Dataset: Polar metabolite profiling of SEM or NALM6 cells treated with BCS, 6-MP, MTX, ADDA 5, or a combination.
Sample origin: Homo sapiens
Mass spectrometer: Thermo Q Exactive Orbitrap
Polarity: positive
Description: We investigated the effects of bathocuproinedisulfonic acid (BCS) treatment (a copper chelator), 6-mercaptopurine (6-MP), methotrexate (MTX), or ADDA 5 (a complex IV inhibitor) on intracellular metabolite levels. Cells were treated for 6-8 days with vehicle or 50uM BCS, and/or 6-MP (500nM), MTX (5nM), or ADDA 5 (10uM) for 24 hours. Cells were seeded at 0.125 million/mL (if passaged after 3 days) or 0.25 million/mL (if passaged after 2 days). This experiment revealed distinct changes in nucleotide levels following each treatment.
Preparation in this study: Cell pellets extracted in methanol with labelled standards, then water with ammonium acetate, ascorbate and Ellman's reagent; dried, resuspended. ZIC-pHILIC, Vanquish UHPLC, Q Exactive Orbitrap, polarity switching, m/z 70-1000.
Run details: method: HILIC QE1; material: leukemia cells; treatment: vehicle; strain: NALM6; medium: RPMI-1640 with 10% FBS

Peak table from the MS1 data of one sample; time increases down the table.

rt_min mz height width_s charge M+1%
0.16 99.068 2.5e5 7 - -
0.16 71.060 2.4e5 7 - -
0.16 97.063 1.8e5 6 - -
0.16 196.133 5.7e4 12 - -
0.16 238.179 5.2e4 10 - -
0.19 99.055 4.6e5 21 - -
0.19 124.078 4.4e5 7 - -
0.19 82.052 3.9e5 6 - -
0.19 124.101 2.3e5 15 - -
0.19 162.066 6.7e4 22 - -
0.19 145.097 5.8e4 9 - -
0.19 311.179 5.7e4 10 - -
0.21 179.081 8.6e4 28 - -
0.21 123.937 7.8e4 10 - -
0.21 196.060 6.9e4 15 - -
0.21 101.034 6.7e4 13 - -
0.24 172.071 9.2e4 13 - -
0.26 124.061 1.1e5 15 - -
0.26 445.382 6.4e4 12 - -
0.26 357.170 5.8e4 16 - -
0.29 124.125 4.0e5 15 - -
0.29 89.034 9.7e4 24 - -
0.29 462.361 7.5e4 24 - -
0.29 210.094 5.5e4 10 - -
0.31 124.050 5.6e5 15 - -
0.31 99.068 3.1e5 10 - -
0.31 219.174 6.2e4 15 - -
0.31 184.133 5.9e4 18 - -
0.31 183.087 5.2e4 27 - -
0.31 596.248 5.0e4 15 - -
0.34 245.072 7.7e4 7 - -
0.34 425.287 6.5e4 10 - -
0.34 123.091 5.7e4 27 - -
0.34 376.005 5.3e4 16 - -
0.36 156.096 6.1e4 15 - -
0.36 415.388 5.2e4 9 - -
0.39 710.516 1.3e5 16 - -
0.39 549.231 1.0e5 12 - -
0.39 564.222 5.6e4 13 - -
0.39 522.198 5.3e4 12 - -
0.39 200.128 5.1e4 10 - -
0.41 72.068 6.0e5 6 - -
0.41 98.068 1.3e5 15 - -
0.41 305.141 7.6e4 13 - -
0.41 156.990 4.8e4 13 - -
0.41 163.133 4.3e4 9 - -
0.44 764.572 2.6e5 16 1 64
0.44 151.021 7.5e4 6 - -
0.44 451.258 6.9e4 18 - -
0.44 425.409 6.8e4 22 - -
0.44 329.113 6.7e4 18 - -
0.44 436.341 6.5e4 13 - -
0.44 396.998 5.8e4 16 - -
0.44 242.211 5.6e4 18 - -
0.44 152.047 5.4e4 10 - -
0.44 512.284 4.7e4 13 - -
0.46 170.092 6.7e4 19 - -
0.46 124.021 6.0e4 30 - -
0.49 169.072 6.7e4 18 - -
0.49 88.021 5.0e4 15 - -
0.49 346.331 3.8e4 10 - -
0.51 73.076 1.6e5 18 - -
0.51 129.066 9.8e4 12 - -
0.51 130.086 7.2e4 31 - -
0.51 182.190 6.4e4 31 - -
0.51 139.086 5.7e4 24 - -
0.54 124.049 5.0e5 16 - -
0.54 254.120 2.8e5 25 - -
0.54 123.446 1.4e5 15 - -
0.54 124.732 1.3e5 15 - -
0.54 236.110 1.1e5 24 - -
0.54 161.096 8.4e4 28 - -
0.54 181.060 7.7e4 18 - -
0.54 219.135 7.3e4 15 - -
0.54 143.081 5.7e4 15 - -
0.54 170.096 5.5e4 19 - -
0.54 130.159 5.3e4 9 - -
0.54 256.227 5.1e4 13 - -
0.54 110.060 4.2e4 13 - -
0.56 130.061 1.1e5 99 - -
0.56 124.111 7.2e4 13 - -
0.56 156.065 4.0e4 6 - -
0.59 206.066 6.1e4 13 - -
0.59 182.009 5.3e4 19 - -
0.59 168.065 4.8e4 12 - -
0.61 126.093 2.9e5 7 - -
0.61 152.082 7.4e4 18 - -
0.64 124.066 5.1e4 6 - -
0.64 128.082 4.9e4 13 - -
0.66 121.028 5.0e4 15 - -
0.68 123.100 6.1e4 52 - -
0.68 279.101 5.9e4 13 - -
0.71 82.052 3.7e5 6 - -
0.71 448.363 2.1e5 6 - -
0.71 72.081 1.3e5 19 - -
0.71 503.229 1.1e5 15 - -
0.71 193.143 9.6e4 24 - -
0.71 154.080 8.7e4 33 - -
0.71 136.086 7.2e4 12 - -
0.71 248.091 7.2e4 21 - -
